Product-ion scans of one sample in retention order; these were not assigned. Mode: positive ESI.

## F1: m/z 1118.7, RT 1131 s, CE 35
top (60-100%): m/z 703.7 / 1060.6
high (25-60%): m/z 437.6 / 485.3
mid (5-25%): m/z 813.8

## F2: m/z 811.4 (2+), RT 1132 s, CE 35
top (60-100%): m/z 736.6
high (25-60%): m/z 680.1
mid (5-25%): m/z 665.8 / 666.5 / 680.9 / 723.0 / 737.4 / 787.8 / 788.6 / 793.1 / 1065.6 / 1164.5 / 1165.6 / 1221.6
low (0-5%): m/z 722.4 / 794.1 / 801.7 / 1066.5

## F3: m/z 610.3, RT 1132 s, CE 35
top (60-100%): m/z 397.3 / 448.2
high (25-60%): m/z 577.3
mid (5-25%): m/z 195.1 / 236.2 / 365.3 / 368.2 / 398.4 / 436.2 / 449.2 / 578.3
low (0-5%): m/z 174.2 / 224.1 / 366.2 / 434.3 / 591.4 / 592.3

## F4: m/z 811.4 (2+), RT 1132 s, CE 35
top (60-100%): m/z 736.8
high (25-60%): m/z 680.3 / 737.5
mid (5-25%): m/z 666.2 / 681.1 / 722.7 / 723.5 / 728.3 / 788.3 / 789.0 / 793.6 / 1065.4 / 1066.5 / 1164.7 / 1165.6 / 1222.6
low (0-5%): m/z 994.5 / 1166.6

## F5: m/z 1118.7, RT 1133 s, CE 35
top (60-100%): m/z 512.2 / 888.3 / 962.4 / 1025.6
high (25-60%): m/z 905.3 / 989.4 / 1046.0

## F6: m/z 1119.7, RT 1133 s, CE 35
top (60-100%): m/z 808.4
high (25-60%): m/z 694.6 / 1006.2

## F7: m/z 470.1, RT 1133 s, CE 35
top (60-100%): m/z 324.0
mid (5-25%): m/z 162.1

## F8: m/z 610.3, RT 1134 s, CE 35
top (60-100%): m/z 397.3 / 448.3
high (25-60%): m/z 398.3 / 449.2 / 577.3
mid (5-25%): m/z 195.1 / 236.2 / 365.2 / 368.2 / 436.1 / 578.2
low (0-5%): m/z 366.2 / 437.3 / 592.3

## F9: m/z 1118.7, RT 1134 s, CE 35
top (60-100%): m/z 1093.7
high (25-60%): m/z 375.4 / 1005.9 / 1036.7
mid (5-25%): m/z 647.4 / 1092.0

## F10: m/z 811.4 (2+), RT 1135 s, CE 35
top (60-100%): m/z 736.7
high (25-60%): m/z 680.2
mid (5-25%): m/z 666.1 / 666.9 / 681.0 / 722.3 / 723.1 / 737.5 / 787.9 / 788.6 / 793.2 / 801.7 / 1065.6 / 1066.5 / 1164.6 / 1165.6 / 1222.6
low (0-5%): m/z 1166.7

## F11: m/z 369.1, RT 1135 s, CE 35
top (60-100%): m/z 177.1 / 207.1
high (25-60%): m/z 351.1
mid (5-25%): m/z 145.0 / 175.1

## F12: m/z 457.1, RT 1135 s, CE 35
top (60-100%): m/z 295.2
high (25-60%): m/z 439.0
mid (5-25%): m/z 277.2 / 337.1 / 361.1 / 373.1 / 403.0 / 421.2
low (0-5%): m/z 319.1

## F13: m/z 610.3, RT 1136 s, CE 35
top (60-100%): m/z 397.2 / 448.2
mid (5-25%): m/z 195.1 / 236.2 / 365.2 / 368.2 / 398.3 / 436.3 / 449.2 / 577.3 / 578.4
low (0-5%): m/z 366.2 / 592.3

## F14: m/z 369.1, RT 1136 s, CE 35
top (60-100%): m/z 177.1
high (25-60%): m/z 207.1
mid (5-25%): m/z 145.0 / 351.1

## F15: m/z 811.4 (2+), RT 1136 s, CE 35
top (60-100%): m/z 736.6
high (25-60%): m/z 680.1
mid (5-25%): m/z 666.1 / 680.9 / 722.7 / 737.4 / 788.1 / 793.8 / 801.8 / 1065.5 / 1164.6 / 1165.6 / 1221.6 / 1222.6
low (0-5%): m/z 727.8 / 789.0 / 994.4 / 1066.5

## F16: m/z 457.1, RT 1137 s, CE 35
top (60-100%): m/z 295.1
high (25-60%): m/z 438.9
mid (5-25%): m/z 277.1 / 337.0 / 361.1 / 373.1 / 403.1 / 421.2
low (0-5%): m/z 319.1 / 385.2

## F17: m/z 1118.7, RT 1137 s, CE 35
top (60-100%): m/z 657.4 / 1100.9
high (25-60%): m/z 366.2 / 504.2 / 920.5 / 1062.1
mid (5-25%): m/z 649.9 / 934.5 / 1005.2

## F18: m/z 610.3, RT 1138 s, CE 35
top (60-100%): m/z 397.3 / 448.2
high (25-60%): m/z 398.3
mid (5-25%): m/z 195.1 / 236.2 / 365.2 / 366.2 / 368.2 / 436.1 / 449.3 / 577.3 / 578.3
low (0-5%): m/z 437.2 / 592.3

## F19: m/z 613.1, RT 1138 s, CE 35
top (60-100%): m/z 410.0
low (0-5%): m/z 398.4 / 451.3

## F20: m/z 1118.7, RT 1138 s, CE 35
top (60-100%): m/z 955.6 / 1008.7 / 1036.7 / 1100.4
high (25-60%): m/z 498.0 / 600.0 / 910.0 / 970.6 / 1091.0
mid (5-25%): m/z 362.5 / 648.0

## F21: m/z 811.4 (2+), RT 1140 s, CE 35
top (60-100%): m/z 736.6
high (25-60%): m/z 680.5
mid (5-25%): m/z 666.1 / 679.8 / 722.7 / 737.5 / 787.9 / 788.6 / 793.7 / 801.7 / 1065.5 / 1164.5 / 1165.6 / 1221.7
low (0-5%): m/z 723.4 / 728.1 / 1066.5 / 1222.6

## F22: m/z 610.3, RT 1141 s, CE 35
top (60-100%): m/z 397.3 / 448.2
high (25-60%): m/z 398.3
mid (5-25%): m/z 195.1 / 236.2 / 365.2 / 366.2 / 368.2 / 436.2 / 449.3 / 577.3 / 578.4
low (0-5%): m/z 369.3 / 437.2 / 592.2

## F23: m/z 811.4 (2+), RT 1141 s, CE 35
top (60-100%): m/z 736.7
high (25-60%): m/z 680.2
mid (5-25%): m/z 666.1 / 681.0 / 722.7 / 737.5 / 788.2 / 793.8 / 1065.5 / 1066.5 / 1164.6 / 1165.6 / 1166.6 / 1222.6
low (0-5%): m/z 728.0 / 788.9 / 1067.4 / 1221.6

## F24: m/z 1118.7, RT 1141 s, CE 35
top (60-100%): m/z 666.5 / 917.1
high (25-60%): m/z 412.8 / 579.3 / 838.0
mid (5-25%): m/z 539.9 / 587.7

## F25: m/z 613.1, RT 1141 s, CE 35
top (60-100%): m/z 410.0
mid (5-25%): m/z 398.2 / 399.3 / 400.3 / 448.2 / 450.2 / 451.2 / 569.3 / 580.3
low (0-5%): m/z 438.2 / 595.0

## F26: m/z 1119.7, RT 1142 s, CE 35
top (60-100%): m/z 1057.3 / 1087.1
high (25-60%): m/z 745.9 / 760.5 / 957.1
mid (5-25%): m/z 1101.7

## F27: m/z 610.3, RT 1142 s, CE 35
top (60-100%): m/z 397.2 / 448.2
high (25-60%): m/z 398.2
mid (5-25%): m/z 195.1 / 236.1 / 365.3 / 366.3 / 368.1 / 436.1 / 449.2 / 577.3 / 578.3
low (0-5%): m/z 592.3

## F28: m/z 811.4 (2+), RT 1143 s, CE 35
top (60-100%): m/z 736.6
high (25-60%): m/z 680.1
mid (5-25%): m/z 665.8 / 666.6 / 681.1 / 722.6 / 737.5 / 788.2 / 793.2 / 801.8 / 1065.5 / 1164.5 / 1165.6 / 1221.7
low (0-5%): m/z 794.0 / 994.5 / 1066.5 / 1222.7

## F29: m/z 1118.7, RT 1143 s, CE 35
top (60-100%): m/z 708.2 / 988.0 / 1087.1
high (25-60%): m/z 347.1 / 877.6
mid (5-25%): m/z 666.5 / 965.0

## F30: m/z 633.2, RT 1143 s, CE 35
top (60-100%): m/z 471.0
high (25-60%): m/z 309.1
mid (5-25%): m/z 291.1 / 308.5 / 452.9

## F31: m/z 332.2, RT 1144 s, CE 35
top (60-100%): m/z 258.1
high (25-60%): m/z 144.1 / 172.2 / 189.2 / 314.2 / 315.2
mid (5-25%): m/z 158.1 / 259.1 / 301.1
low (0-5%): m/z 171.4 / 240.2 / 284.1

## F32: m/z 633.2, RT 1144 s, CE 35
top (60-100%): m/z 471.1
high (25-60%): m/z 309.2
mid (5-25%): m/z 291.0 / 308.5 / 453.2 / 470.4
low (0-5%): m/z 452.6

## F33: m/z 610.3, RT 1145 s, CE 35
top (60-100%): m/z 397.2 / 448.2
high (25-60%): m/z 398.2 / 449.2
mid (5-25%): m/z 195.2 / 236.2 / 365.2 / 366.3 / 368.2 / 436.2 / 577.3 / 578.3
low (0-5%): m/z 369.2 / 437.2 / 592.2

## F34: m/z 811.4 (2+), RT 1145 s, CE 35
top (60-100%): m/z 736.7
high (25-60%): m/z 680.1
mid (5-25%): m/z 666.1 / 681.0 / 722.7 / 737.5 / 788.1 / 789.0 / 1065.5 / 1066.5 / 1164.6 / 1165.5 / 1222.5
low (0-5%): m/z 793.2 / 794.0 / 801.8 / 1166.6 / 1221.6

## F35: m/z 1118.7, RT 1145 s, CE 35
top (60-100%): m/z 1080.6
high (25-60%): m/z 760.7 / 837.4

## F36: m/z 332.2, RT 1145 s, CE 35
top (60-100%): m/z 258.2
high (25-60%): m/z 144.2 / 172.1 / 189.2 / 314.1 / 315.2
mid (5-25%): m/z 158.1 / 259.1 / 301.2
low (0-5%): m/z 240.1 / 283.9

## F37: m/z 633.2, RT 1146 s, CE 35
top (60-100%): m/z 471.0
high (25-60%): m/z 309.1
mid (5-25%): m/z 291.1 / 308.4 / 453.0

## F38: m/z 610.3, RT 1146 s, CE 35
top (60-100%): m/z 397.3 / 448.2
mid (5-25%): m/z 195.1 / 236.2 / 365.3 / 368.2 / 398.3 / 436.1 / 449.2 / 577.3 / 578.4
low (0-5%): m/z 366.3 / 592.3

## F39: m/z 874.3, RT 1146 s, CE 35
top (60-100%): m/z 800.5
high (25-60%): m/z 633.0 / 737.1 / 787.8 / 799.4
mid (5-25%): m/z 354.4 / 400.9 / 604.2 / 641.7 / 711.2 / 735.5 / 775.8 / 786.8 / 802.1 / 850.1 / 852.0 / 856.4 / 858.4

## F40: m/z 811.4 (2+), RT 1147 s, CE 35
top (60-100%): m/z 736.7
high (25-60%): m/z 680.4
mid (5-25%): m/z 666.2 / 722.8 / 737.5 / 788.3 / 789.1 / 793.6 / 1065.4 / 1066.5 / 1164.5 / 1165.5 / 1166.6 / 1222.6
low (0-5%): m/z 727.9 / 801.8 / 994.5 / 1221.8

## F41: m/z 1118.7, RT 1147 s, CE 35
top (60-100%): m/z 810.6 / 1077.5
high (25-60%): m/z 551.4 / 690.3 / 889.1 / 1034.6
mid (5-25%): m/z 1079.1

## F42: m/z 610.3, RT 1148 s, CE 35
top (60-100%): m/z 397.2 / 448.2
mid (5-25%): m/z 195.2 / 236.2 / 365.2 / 368.3 / 398.3 / 436.1 / 449.3 / 577.2 / 578.3
low (0-5%): m/z 366.2 / 592.4

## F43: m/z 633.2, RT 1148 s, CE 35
top (60-100%): m/z 471.1
high (25-60%): m/z 309.1
mid (5-25%): m/z 291.1 / 308.5 / 452.8

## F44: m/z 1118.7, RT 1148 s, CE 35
top (60-100%): m/z 1019.3
high (25-60%): m/z 667.5 / 758.2 / 857.8
mid (5-25%): m/z 889.2 / 1003.8

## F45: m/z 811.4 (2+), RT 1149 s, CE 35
top (60-100%): m/z 736.7
high (25-60%): m/z 680.5 / 737.5
mid (5-25%): m/z 665.9 / 666.6 / 679.8 / 722.7 / 728.1 / 787.8 / 788.6 / 793.3 / 794.0 / 1066.5 / 1164.6 / 1165.6 / 1222.6
low (0-5%): m/z 1065.4 / 1221.6

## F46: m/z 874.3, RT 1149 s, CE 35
top (60-100%): m/z 798.4 / 800.5 / 857.4
high (25-60%): m/z 266.1 / 408.2 / 677.4 / 729.6 / 758.0 / 792.2 / 811.4 / 831.8 / 838.6 / 856.3
mid (5-25%): m/z 309.1 / 646.7 / 744.5 / 818.7 / 824.6

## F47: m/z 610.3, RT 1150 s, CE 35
top (60-100%): m/z 397.3 / 448.2
mid (5-25%): m/z 195.2 / 236.2 / 365.2 / 368.2 / 398.4 / 436.2 / 449.2 / 577.3 / 578.3
low (0-5%): m/z 366.2 / 434.2 / 437.3 / 592.2

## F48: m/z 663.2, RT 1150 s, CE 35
top (60-100%): m/z 339.2 / 501.0
high (25-60%): m/z 321.1 / 338.6
low (0-5%): m/z 483.1

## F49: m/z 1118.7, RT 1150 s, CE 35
top (60-100%): m/z 667.8 / 889.6 / 1050.6
high (25-60%): m/z 1100.6

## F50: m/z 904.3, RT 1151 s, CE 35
top (60-100%): m/z 834.2 / 885.4 / 886.1
high (25-60%): m/z 571.3 / 717.0 / 883.9
mid (5-25%): m/z 354.0 / 388.5 / 424.5 / 527.9 / 606.6 / 663.1 / 711.6 / 762.7 / 771.1 / 814.2 / 883.2 / 887.7

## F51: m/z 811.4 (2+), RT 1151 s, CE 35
top (60-100%): m/z 736.7
high (25-60%): m/z 680.5
mid (5-25%): m/z 666.2 / 679.8 / 722.7 / 727.7 / 737.5 / 788.2 / 788.9 / 793.5 / 1065.5 / 1066.5 / 1164.6 / 1165.6
low (0-5%): m/z 794.5 / 801.7 / 1221.6 / 1222.7

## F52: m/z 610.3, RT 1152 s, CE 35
top (60-100%): m/z 397.3 / 448.2
mid (5-25%): m/z 195.2 / 236.2 / 365.3 / 368.2 / 398.3 / 436.1 / 449.3 / 577.3 / 578.3
low (0-5%): m/z 366.3 / 434.2 / 437.2

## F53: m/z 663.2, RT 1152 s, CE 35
top (60-100%): m/z 339.1 / 500.9
high (25-60%): m/z 321.2
mid (5-25%): m/z 338.4
low (0-5%): m/z 195.1 / 261.1

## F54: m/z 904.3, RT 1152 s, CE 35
top (60-100%): m/z 790.4
high (25-60%): m/z 510.2 / 662.1 / 822.5 / 836.9 / 860.9 / 868.8 / 895.3
mid (5-25%): m/z 339.1 / 517.0 / 757.6 / 806.7 / 868.0 / 870.8 / 875.5 / 887.4

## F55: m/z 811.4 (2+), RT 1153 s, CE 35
top (60-100%): m/z 736.6
high (25-60%): m/z 680.1
mid (5-25%): m/z 666.0 / 680.9 / 722.4 / 723.1 / 737.5 / 788.1 / 793.2 / 1065.5 / 1164.5 / 1165.6 / 1221.6 / 1222.6
low (0-5%): m/z 794.0 / 801.7 / 994.5 / 1066.5

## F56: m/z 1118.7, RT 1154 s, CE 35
top (60-100%): m/z 636.1 / 728.5 / 768.4 / 1000.4

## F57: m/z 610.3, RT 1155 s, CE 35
top (60-100%): m/z 397.3 / 448.2
mid (5-25%): m/z 195.1 / 236.1 / 365.3 / 368.2 / 398.4 / 436.2 / 449.2 / 577.2 / 578.4
low (0-5%): m/z 174.2 / 366.3 / 369.2 / 437.2 / 592.3

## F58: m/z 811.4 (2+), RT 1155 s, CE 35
top (60-100%): m/z 736.8
high (25-60%): m/z 680.2
mid (5-25%): m/z 666.2 / 681.0 / 722.9 / 737.5 / 738.1 / 788.3 / 793.8 / 1066.5 / 1164.5 / 1165.5 / 1166.6 / 1222.5
low (0-5%): m/z 727.9 / 789.1 / 1065.5 / 1223.6

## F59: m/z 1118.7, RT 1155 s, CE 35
top (60-100%): m/z 500.0 / 667.6
high (25-60%): m/z 639.4 / 985.0 / 991.6

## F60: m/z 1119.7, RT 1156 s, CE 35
top (60-100%): m/z 766.5

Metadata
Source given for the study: Brassica oleracea var. capitata
Instrument: LTQ-FT (Thermo Fisher Scientific)
Sample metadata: cultivar: YR Seisyun; tissue: leaf; treatment: 0t compost; organism: Brassica oleracea var. capitata
Title: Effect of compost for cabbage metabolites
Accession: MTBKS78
